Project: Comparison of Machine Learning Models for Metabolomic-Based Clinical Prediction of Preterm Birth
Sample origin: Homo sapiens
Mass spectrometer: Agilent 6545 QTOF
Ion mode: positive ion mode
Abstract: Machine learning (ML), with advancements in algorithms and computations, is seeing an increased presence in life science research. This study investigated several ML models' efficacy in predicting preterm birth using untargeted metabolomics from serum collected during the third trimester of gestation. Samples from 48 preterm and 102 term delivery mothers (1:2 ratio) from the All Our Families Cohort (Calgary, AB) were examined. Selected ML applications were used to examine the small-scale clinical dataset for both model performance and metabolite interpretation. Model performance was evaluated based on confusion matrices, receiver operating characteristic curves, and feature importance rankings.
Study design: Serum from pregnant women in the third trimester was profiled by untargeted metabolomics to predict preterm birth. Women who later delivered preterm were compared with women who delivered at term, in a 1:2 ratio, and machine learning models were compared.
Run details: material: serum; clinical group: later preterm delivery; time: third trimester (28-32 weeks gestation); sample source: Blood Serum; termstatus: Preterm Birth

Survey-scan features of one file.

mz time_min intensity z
229.104 3.83 1.3e3 -
243.120 3.84 9.6e2 -
111.080 3.84 3.6e2 -
315.148 3.84 3.5e2 -
483.255 3.84 3.4e2 -
178.122 3.84 2.4e2 -
197.078 3.84 8.5e2 -
505.300 3.85 4.4e2 -
182.035 3.85 4.3e2 -
255.119 3.85 4.0e2 -
361.172 3.85 3.2e2 -
146.060 3.85 5.1e2 -
118.066 3.85 4.2e2 -
160.052 3.85 3.8e2 -
589.318 3.86 2.7e2 -
225.073 3.87 4.8e2 -
144.081 3.87 3.8e2 -
515.281 3.87 3.3e2 -
294.133 3.88 6.2e2 -
215.089 3.88 4.6e2 -
192.941 3.88 3.3e2 -
171.101 3.88 3.6e2 -
224.163 3.89 3.9e2 -
134.547 3.89 2.5e2 -
138.091 3.90 8.0e2 -
242.175 3.90 7.6e2 -
299.145 3.90 4.0e2 -
90.091 3.90 4.1e2 -
250.083 3.90 3.6e2 -
194.935 3.90 2.6e2 -
193.047 3.91 1.4e3 -
233.125 3.91 8.3e2 -
171.065 3.91 5.2e2 -
104.535 3.91 3.9e2 -
151.073 3.92 4.2e2 -
330.178 3.92 3.5e2 -
130.007 3.92 3.3e2 -
88.509 3.92 3.1e2 -
208.095 3.92 7.5e2 -
171.112 3.93 1.4e3 -
374.203 3.93 6.6e2 -
225.159 3.94 1.0e3 -
97.968 3.94 3.9e2 -
214.007 3.94 1.5e3 -
289.125 3.94 1.1e3 -
147.040 3.94 1.0e3 -
144.102 3.94 7.6e2 -
245.126 3.94 5.4e2 -
125.541 3.95 4.2e2 -
265.154 3.95 1.6e3 -
194.117 3.95 6.4e2 -
247.078 3.95 5.6e2 -
344.226 3.95 3.1e2 -
176.068 3.96 7.4e2 -
101.020 3.96 5.5e2 -
255.169 3.96 3.5e2 -
170.082 3.96 5.6e2 -
263.073 3.97 1.3e3 -
183.100 3.98 7.2e2 -
124.076 3.98 4.5e2 -
291.167 3.98 1.2e3 -
202.048 3.98 3.7e2 -
131.002 3.98 3.5e2 -
144.081 3.99 1.3e3 -
515.282 3.99 5.8e2 -
404.214 3.99 5.1e2 -
483.255 3.99 2.6e2 -
151.073 4.00 6.5e2 -
189.014 4.00 5.6e2 -
137.534 4.00 5.6e2 -
176.032 4.00 5.1e2 -
386.203 4.00 3.8e2 -
158.048 4.01 9.1e2 -
154.050 4.01 8.3e2 -
639.353 4.01 5.7e2 -
388.219 4.01 4.2e2 -
199.058 4.01 3.6e2 -
179.068 4.02 1.4e3 -
180.100 4.02 6.4e2 -
390.247 4.02 6.2e2 -
363.161 4.02 5.0e2 -
245.185 4.02 3.6e2 -
269.134 4.02 2.7e2 -
656.361 4.03 4.4e2 -
239.089 4.04 1.1e3 -
208.094 4.04 2.7e2 -
196.058 4.04 5.7e2 -
192.099 4.05 3.6e2 -
167.068 4.05 1.1e3 -
255.119 4.05 6.4e2 -
213.073 4.05 6.2e2 -
251.088 4.05 3.8e2 -
190.084 4.05 3.4e2 -
207.063 4.05 3.2e2 -
97.065 4.06 3.7e2 -
91.007 4.06 4.9e2 -
155.107 4.08 3.1e2 -
264.157 4.08 3.0e2 -
100.076 4.08 6.8e2 -
293.185 4.08 5.0e2 -
